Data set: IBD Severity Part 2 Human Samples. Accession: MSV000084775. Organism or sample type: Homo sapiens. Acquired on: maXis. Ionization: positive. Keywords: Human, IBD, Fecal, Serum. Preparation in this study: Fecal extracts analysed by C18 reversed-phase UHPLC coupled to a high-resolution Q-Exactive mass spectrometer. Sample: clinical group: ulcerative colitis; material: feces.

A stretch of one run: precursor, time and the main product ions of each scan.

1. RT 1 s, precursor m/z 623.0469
331.952 (68) / 351.961 (67) / 353.958 (47) / 393.970 (206) / 395.968 (47) / 413.979 (114) / 415.975 (132) / 455.987 (158) / 457.983 (59) / 475.993 (230)
477.989 (395) / 478.984 (45) / 540.007 (1000) / 541.009 (150) / 558.019 (312) / 559.017 (54)

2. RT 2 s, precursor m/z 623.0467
289.943 (43) / 331.954 (108) / 351.963 (43) / 353.955 (51) / 373.966 (54) / 393.971 (203) / 395.964 (48) / 413.977 (121) / 415.971 (125) / 455.988 (152)
457.985 (73) / 475.995 (244) / 477.991 (398) / 478.981 (54) / 540.006 (1000) / 541.008 (114) / 558.018 (358) / 559.018 (56)

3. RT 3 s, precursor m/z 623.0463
331.954 (78) / 351.964 (56) / 393.971 (207) / 395.967 (48) / 413.977 (119) / 415.973 (148) / 455.987 (197) / 457.984 (69) / 475.995 (211) / 477.989 (469)
478.988 (57) / 540.006 (1000) / 541.010 (141) / 558.016 (296)

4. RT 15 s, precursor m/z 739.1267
100.076 (88) / 101.060 (233) / 116.069 (21) / 118.087 (1000) / 119.087 (60) / 622.028 (454) / 623.033 (63) / 644.014 (33)

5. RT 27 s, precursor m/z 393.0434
110.976 (77) / 128.986 (25) / 138.971 (122) / 146.996 (21) / 156.981 (1000) / 157.984 (47) / 174.992 (911) / 175.994 (61) / 193.002 (552) / 211.014 (73)
256.998 (27) / 275.007 (164) / 293.019 (49)

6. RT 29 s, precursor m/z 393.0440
56.965 (30) / 110.976 (105) / 128.986 (49) / 138.971 (188) / 146.996 (21) / 156.981 (975) / 157.985 (48) / 174.992 (1000) / 175.996 (41) / 193.002 (600)
194.005 (28) / 211.013 (63) / 256.997 (24) / 275.007 (128) / 293.018 (56)

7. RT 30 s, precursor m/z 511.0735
156.981 (648) / 157.984 (29) / 174.992 (591) / 175.995 (27) / 193.002 (470) / 211.013 (64) / 256.997 (99) / 275.008 (1000) / 276.012 (95) / 277.011 (25)
293.019 (401) / 294.023 (27)

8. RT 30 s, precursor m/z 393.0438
110.976 (61) / 128.987 (45) / 138.971 (133) / 156.981 (1000) / 157.985 (58) / 174.992 (881) / 175.996 (52) / 193.003 (623) / 194.008 (31) / 211.014 (78)
256.996 (31) / 275.006 (198) / 293.019 (56)

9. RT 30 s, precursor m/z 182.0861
65.040 (61) / 77.039 (156) / 78.043 (22) / 91.054 (1000) / 92.058 (76) / 94.041 (46) / 95.049 (378) / 105.045 (70) / 107.049 (346) / 117.057 (32)
118.066 (52) / 119.049 (203) / 120.055 (27) / 123.044 (112) / 136.076 (144)

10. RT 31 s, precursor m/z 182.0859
65.039 (90) / 77.039 (146) / 79.055 (21) / 91.055 (1000) / 92.058 (89) / 95.050 (294) / 103.055 (28) / 105.044 (61) / 107.050 (278) / 108.054 (23)
109.064 (21) / 117.056 (27) / 118.065 (34) / 119.050 (184) / 123.044 (74) / 136.076 (68)

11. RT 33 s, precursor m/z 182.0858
56.943 (21) / 65.039 (96) / 77.039 (148) / 78.044 (21) / 91.054 (1000) / 92.058 (81) / 94.041 (21) / 95.049 (261) / 96.053 (28) / 105.045 (54)
107.049 (272) / 108.053 (23) / 117.058 (30) / 118.065 (22) / 119.049 (131) / 120.056 (22) / 123.045 (92) / 136.076 (71)

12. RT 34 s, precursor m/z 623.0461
331.955 (64) / 333.950 (56) / 393.970 (182) / 413.975 (131) / 415.974 (110) / 455.987 (175) / 457.984 (65) / 475.995 (188) / 477.990 (417) / 478.990 (58)
540.007 (1000) / 541.009 (126) / 558.018 (351)

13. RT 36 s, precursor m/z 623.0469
289.945 (46) / 331.953 (77) / 351.961 (86) / 393.970 (179) / 413.977 (147) / 415.974 (117) / 455.988 (231) / 457.988 (47) / 475.995 (203) / 477.990 (390)
478.985 (46) / 540.006 (1000) / 541.012 (106) / 558.018 (366) / 559.017 (44)

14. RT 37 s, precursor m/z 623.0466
289.944 (47) / 331.954 (100) / 351.962 (70) / 393.972 (178) / 395.968 (50) / 413.976 (105) / 415.971 (151) / 455.988 (184) / 457.984 (50) / 475.995 (195)
477.990 (361) / 478.987 (44) / 540.006 (1000) / 541.008 (107) / 558.017 (354)

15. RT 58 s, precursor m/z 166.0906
77.039 (284) / 78.043 (26) / 79.054 (83) / 84.961 (23) / 91.055 (242) / 93.070 (60) / 95.049 (87) / 102.047 (35) / 103.055 (1000) / 104.058 (89)
105.045 (98) / 118.065 (46) / 119.073 (48) / 120.081 (384) / 121.084 (24)

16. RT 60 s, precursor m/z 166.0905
77.039 (286) / 79.055 (77) / 91.054 (217) / 93.070 (50) / 95.050 (75) / 102.047 (43) / 103.054 (1000) / 104.058 (74) / 105.045 (111) / 118.065 (37)
119.073 (31) / 120.081 (361) / 121.084 (37)

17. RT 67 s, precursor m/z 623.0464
331.952 (90) / 351.961 (56) / 353.954 (64) / 373.968 (56) / 393.972 (136) / 395.962 (59) / 413.975 (106) / 415.973 (101) / 455.988 (199) / 457.977 (48)
475.992 (204) / 477.990 (332) / 540.005 (1000) / 541.008 (118) / 558.015 (333)

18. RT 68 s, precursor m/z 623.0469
289.945 (49) / 331.955 (123) / 333.951 (54) / 351.960 (77) / 353.953 (52) / 393.972 (195) / 413.977 (153) / 415.972 (124) / 455.988 (214) / 457.983 (59)
475.995 (282) / 477.990 (369) / 540.005 (1000) / 541.008 (141) / 558.015 (339)

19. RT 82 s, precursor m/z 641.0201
602.013 (1000) / 602.981 (449)

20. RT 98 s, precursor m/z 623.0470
269.939 (50) / 289.941 (54) / 331.952 (99) / 333.952 (59) / 351.959 (46) / 393.972 (206) / 413.978 (121) / 415.972 (141) / 455.989 (190) / 457.984 (66)
475.994 (176) / 477.992 (375) / 540.006 (1000) / 541.010 (118) / 558.016 (335)

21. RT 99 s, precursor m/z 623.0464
125.993 (47) / 331.954 (73) / 351.957 (49) / 393.972 (149) / 413.976 (83) / 415.973 (134) / 455.986 (156) / 457.983 (56) / 475.994 (180) / 477.990 (462)
478.993 (53) / 540.006 (1000) / 541.010 (121) / 558.018 (305)

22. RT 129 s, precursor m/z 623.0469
289.942 (52) / 331.956 (91) / 333.950 (47) / 351.960 (81) / 353.954 (59) / 393.970 (209) / 413.977 (110) / 415.972 (126) / 455.989 (144) / 457.984 (62)
475.994 (177) / 477.990 (380) / 540.007 (1000) / 541.005 (113) / 558.013 (327) / 559.026 (48)

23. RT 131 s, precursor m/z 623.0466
289.942 (43) / 331.954 (54) / 373.963 (50) / 393.969 (177) / 413.975 (93) / 415.971 (129) / 455.990 (132) / 457.984 (78) / 475.994 (150) / 477.990 (340)
478.987 (51) / 540.005 (1000) / 541.013 (118) / 558.016 (303)

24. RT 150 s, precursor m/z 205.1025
84.959 (30) / 90.045 (39) / 91.055 (254) / 92.060 (29) / 103.051 (25) / 115.054 (468) / 116.049 (53) / 116.063 (60) / 117.058 (330) / 118.065 (1000)
119.069 (98) / 121.083 (26) / 127.053 (36) / 128.060 (33) / 130.066 (276) / 132.081 (140) / 133.084 (31) / 140.049 (22) / 142.065 (316) / 143.073 (463)
144.079 (145) / 145.064 (22) / 146.060 (133) / 147.065 (38) / 159.092 (109) / 160.079 (23) / 170.060 (62) / 188.070 (42)

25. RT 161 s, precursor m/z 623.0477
289.944 (49) / 331.955 (62) / 351.964 (39) / 393.971 (148) / 413.978 (125) / 415.974 (107) / 455.987 (143) / 457.983 (47) / 475.994 (215) / 477.989 (336)
478.986 (42) / 540.005 (1000) / 541.009 (105) / 558.018 (245)

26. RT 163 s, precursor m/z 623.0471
331.954 (87) / 351.958 (55) / 393.973 (127) / 413.977 (98) / 415.972 (107) / 455.988 (207) / 457.984 (49) / 475.996 (202) / 477.991 (363) / 540.007 (1000)
541.006 (105) / 558.018 (313) / 559.015 (57)

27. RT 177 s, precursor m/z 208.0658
65.040 (66) / 79.053 (57) / 84.960 (94) / 89.038 (343) / 91.053 (56) / 92.049 (154) / 106.064 (62) / 107.050 (80) / 116.049 (988) / 117.052 (78)
118.037 (35) / 132.912 (31) / 133.053 (60) / 133.075 (58) / 134.059 (482) / 135.060 (37) / 144.045 (714) / 148.040 (121) / 162.055 (1000) / 163.059 (49)
168.963 (48) / 176.980 (34) / 194.994 (51)

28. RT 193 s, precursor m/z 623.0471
289.944 (70) / 290.928 (43) / 331.954 (87) / 333.950 (42) / 393.971 (151) / 395.965 (41) / 413.978 (144) / 415.973 (95) / 455.988 (138) / 457.986 (56)
475.996 (170) / 477.990 (362) / 540.006 (1000) / 541.008 (107) / 558.015 (275) / 559.020 (41)

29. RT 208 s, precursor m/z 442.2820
72.083 (58) / 84.080 (30) / 107.049 (255) / 108.052 (24) / 110.073 (25) / 112.113 (40) / 129.103 (42) / 149.060 (70) / 159.031 (28) / 198.093 (25)
205.133 (170) / 206.118 (1000) / 207.121 (175) / 220.134 (90) / 223.145 (27) / 234.072 (24) / 276.210 (27) / 277.197 (134) / 278.194 (50) / 294.218 (73)
305.907 (26) / 343.006 (24) / 425.239 (61)

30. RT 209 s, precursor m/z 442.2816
72.082 (111) / 107.049 (233) / 112.111 (39) / 149.060 (73) / 205.135 (207) / 206.118 (1000) / 207.121 (112) / 220.133 (70) / 276.207 (47) / 277.192 (96)
278.193 (21) / 294.218 (42) / 425.241 (38)

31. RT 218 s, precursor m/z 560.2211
126.091 (56) / 385.089 (157) / 403.096 (1000) / 404.101 (262) / 405.089 (86) / 484.188 (53) / 532.175 (73)

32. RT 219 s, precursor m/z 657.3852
217.051 (776) / 254.088 (750) / 524.357 (776) / 584.129 (816) / 589.298 (1000)

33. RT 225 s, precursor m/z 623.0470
125.991 (67) / 289.947 (48) / 329.960 (43) / 331.953 (104) / 351.959 (82) / 393.971 (191) / 413.977 (147) / 414.968 (47) / 415.974 (142) / 455.989 (182)
457.980 (49) / 475.995 (211) / 477.988 (394) / 540.006 (1000) / 541.009 (100) / 558.018 (283) / 559.023 (46)

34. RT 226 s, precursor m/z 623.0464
331.953 (75) / 353.957 (56) / 393.972 (161) / 413.975 (87) / 415.975 (123) / 455.988 (146) / 457.983 (47) / 475.995 (142) / 477.989 (458) / 478.990 (50)
540.007 (1000) / 541.010 (91) / 558.017 (307)

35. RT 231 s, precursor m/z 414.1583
172.097 (81) / 221.038 (40) / 221.109 (1000) / 222.111 (150) / 247.126 (155) / 248.125 (42) / 269.070 (71) / 310.882 (40) / 366.184 (66) / 370.878 (39)

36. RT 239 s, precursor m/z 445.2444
72.082 (164) / 89.108 (23) / 137.060 (1000) / 138.063 (81) / 179.071 (142) / 180.074 (34) / 250.145 (934) / 251.147 (159) / 252.149 (22) / 267.171 (460)
268.175 (89)

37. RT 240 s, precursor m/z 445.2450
72.082 (96) / 94.041 (26) / 114.093 (31) / 137.060 (1000) / 138.064 (65) / 139.064 (34) / 179.071 (150) / 210.111 (24) / 249.155 (33) / 250.145 (927)
251.148 (115) / 252.144 (24) / 267.170 (491) / 268.176 (64) / 360.935 (21) / 371.372 (23) / 379.004 (20)

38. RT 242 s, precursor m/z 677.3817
133.089 (169) / 226.950 (163) / 296.152 (177) / 437.256 (134) / 478.379 (119) / 519.418 (123) / 555.828 (132) / 674.362 (396) / 674.857 (1000) / 675.360 (140)

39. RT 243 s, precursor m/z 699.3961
177.121 (115) / 261.134 (129) / 644.013 (1000) / 696.362 (353) / 696.877 (137) / 697.376 (206)

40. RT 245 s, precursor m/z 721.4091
87.047 (518) / 89.060 (406) / 129.057 (476) / 177.117 (476) / 243.122 (455) / 305.156 (413) / 622.014 (434) / 718.387 (1000)

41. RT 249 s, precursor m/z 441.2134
86.096 (44) / 89.039 (107) / 117.034 (99) / 145.029 (400) / 146.032 (42) / 149.060 (117) / 177.054 (1000) / 178.059 (139) / 265.153 (109)

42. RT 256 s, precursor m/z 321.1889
83.086 (88) / 100.020 (50) / 102.969 (50) / 108.081 (1000) / 109.085 (152) / 126.091 (289) / 134.100 (64) / 136.077 (834) / 137.084 (90) / 150.091 (618)
151.094 (76) / 168.102 (300) / 178.087 (84) / 196.101 (54) / 216.906 (63) / 233.168 (63)

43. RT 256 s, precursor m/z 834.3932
83.081 (50) / 180.102 (1000) / 181.107 (151) / 303.175 (95) / 305.185 (337) / 530.193 (258) / 531.197 (92) / 622.027 (66)

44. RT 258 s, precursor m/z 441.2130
117.034 (97) / 145.029 (562) / 146.033 (41) / 149.061 (65) / 177.055 (1000) / 178.058 (124) / 248.128 (27) / 265.158 (51) / 266.158 (28)

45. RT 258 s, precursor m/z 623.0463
125.992 (48) / 269.937 (48) / 331.955 (62) / 351.961 (95) / 353.952 (56) / 393.970 (216) / 413.981 (89) / 415.977 (95) / 455.987 (224) / 457.985 (66)
475.994 (216) / 477.991 (409) / 540.007 (1000) / 541.010 (115) / 558.015 (319)

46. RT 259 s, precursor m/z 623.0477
287.947 (44) / 289.941 (71) / 331.954 (99) / 351.959 (58) / 353.956 (48) / 393.970 (230) / 413.979 (106) / 415.975 (78) / 455.990 (170) / 457.983 (50)
475.995 (209) / 477.990 (418) / 478.980 (52) / 540.005 (1000) / 541.006 (139) / 558.015 (312) / 559.021 (43)

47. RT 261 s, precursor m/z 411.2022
91.055 (32) / 117.036 (39) / 119.050 (75) / 145.029 (518) / 146.035 (93) / 147.044 (680) / 148.046 (33) / 177.055 (1000) / 178.059 (54) / 182.963 (32)
218.121 (53) / 235.146 (107) / 248.128 (43) / 341.238 (39)

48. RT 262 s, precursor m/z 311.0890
65.039 (74) / 80.050 (38) / 92.050 (412) / 93.056 (38) / 108.045 (654) / 109.048 (27) / 110.039 (21) / 110.060 (42) / 125.059 (27) / 127.049 (50)
140.046 (21) / 141.054 (121) / 154.062 (170) / 155.068 (49) / 156.012 (208) / 156.077 (1000) / 157.015 (24) / 157.048 (42) / 157.081 (26) / 173.059 (139)
218.024 (56) / 230.083 (25) / 245.106 (56)

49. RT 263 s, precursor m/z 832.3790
180.103 (1000) / 181.109 (58) / 303.171 (321) / 305.187 (328) / 306.187 (111) / 463.180 (152) / 528.179 (67) / 530.203 (278) / 531.206 (98) / 536.830 (53)
622.031 (99) / 644.007 (64)

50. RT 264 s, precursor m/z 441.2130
117.034 (102) / 145.029 (476) / 146.031 (53) / 149.060 (50) / 177.055 (1000) / 178.058 (125) / 248.129 (25) / 265.155 (55)

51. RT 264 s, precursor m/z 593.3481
271.142 (21) / 325.156 (24) / 343.166 (788) / 344.172 (1000) / 345.176 (218) / 346.173 (29) / 463.187 (67) / 466.234 (32) / 467.242 (40) / 468.251 (225)
469.256 (215) / 470.259 (108) / 497.164 (21) / 591.311 (34)
